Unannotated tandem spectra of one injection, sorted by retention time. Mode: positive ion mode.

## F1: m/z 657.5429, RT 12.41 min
109.100 0.463
136.113 0.565
165.091 0.546
212.208 0.472
217.167 0.518
226.955 0.481
264.918 0.463
314.978 0.500
337.132 0.463
345.020 0.435
356.936 0.453
387.399 0.444
405.961 0.509
419.220 0.574
500.907 0.528
585.299 0.629
586.324 0.518
641.454 0.509
643.703 0.444
653.476 1.000
654.430 0.676
655.352 0.602

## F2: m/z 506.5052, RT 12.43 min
120.034 0.203
129.985 0.203
163.078 0.237
166.089 0.267
202.078 0.208
205.124 0.259
208.009 0.229
250.253 0.737
251.260 0.212
254.150 0.292
264.268 0.208
276.158 0.267
283.168 0.284
299.269 0.203
341.199 0.212
381.329 0.237
411.233 0.225
430.387 0.449
437.240 1.000
481.105 0.212
503.303 0.208
504.322 0.216

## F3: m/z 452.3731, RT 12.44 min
143.172 0.733
168.039 0.817
172.922 0.750
185.954 0.800
186.074 0.883
209.035 0.883
226.952 0.900
263.134 0.867
297.163 0.733
329.136 0.750
334.107 0.767
381.303 0.817
382.313 0.817
388.861 0.900
394.215 0.800
404.724 0.817
413.443 0.783
431.281 1.000
431.752 0.767
449.170 0.817
449.286 0.916
449.925 0.867

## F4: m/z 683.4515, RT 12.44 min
126.065 0.374
183.092 0.361
184.069 0.342
186.098 0.355
213.078 0.348
226.955 0.399
227.957 0.374
243.127 0.342
257.102 0.564
296.190 0.342
436.980 0.342
495.266 1.000
546.480 0.855
547.486 0.823
551.323 0.412
561.259 0.367
619.529 0.513
640.219 0.361
663.449 0.424
665.456 0.507
681.377 0.437
681.416 0.431

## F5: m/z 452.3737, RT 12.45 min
187.065 0.582
205.079 0.821
213.852 0.895
215.093 0.851
230.829 0.761
245.070 0.641
259.115 0.865
269.321 0.627
275.164 0.687
297.149 0.612
342.682 0.671
351.350 0.657
381.298 0.641
382.185 0.925
385.147 0.567
399.382 0.716
406.471 0.597
413.265 0.701
443.463 0.671
447.044 0.716
449.197 0.970
450.239 1.000

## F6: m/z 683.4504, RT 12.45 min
165.091 0.476
178.231 0.405
197.979 1.000
215.049 0.405
216.920 0.698
257.101 0.421
305.172 0.452
311.292 0.746
362.925 0.691
430.075 0.429
495.264 0.619
537.867 0.460
546.485 0.413
601.289 0.429
607.401 0.508
609.872 0.421
613.351 0.460
614.341 0.476
630.646 0.413
649.429 0.421
680.937 0.421
681.425 0.842

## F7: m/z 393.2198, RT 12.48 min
158.964 0.355
190.161 0.479
191.109 0.339
209.104 0.405
256.968 0.438
259.074 0.405
277.969 0.297
287.095 0.331
287.139 0.306
302.008 0.413
304.127 0.405
327.039 0.512
327.217 0.347
333.188 0.388
341.423 0.306
355.216 0.289
359.055 0.479
370.706 0.314
372.048 0.372
391.193 1.000
391.223 0.331
391.294 0.380

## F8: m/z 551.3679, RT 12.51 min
125.109 0.561
151.150 0.449
156.074 0.430
161.130 0.449
163.149 0.504
261.166 0.458
262.244 0.561
281.951 0.514
335.159 0.477
345.021 0.495
361.937 0.477
419.110 0.486
422.755 0.504
430.376 0.878
455.263 0.579
465.242 0.439
481.261 1.000
482.271 0.495
486.993 0.533
536.534 0.486
548.322 0.449
548.455 0.504

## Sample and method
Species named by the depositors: Homo sapiens
Acquired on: maXis
Preparation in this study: Samples extracted with ethyl acetate or methanol; analysed by LC-MS/MS on a maXis qTOF instrument.
Clinical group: cystic fibrosis
Title: Lung cysticFibrosis tandemMS
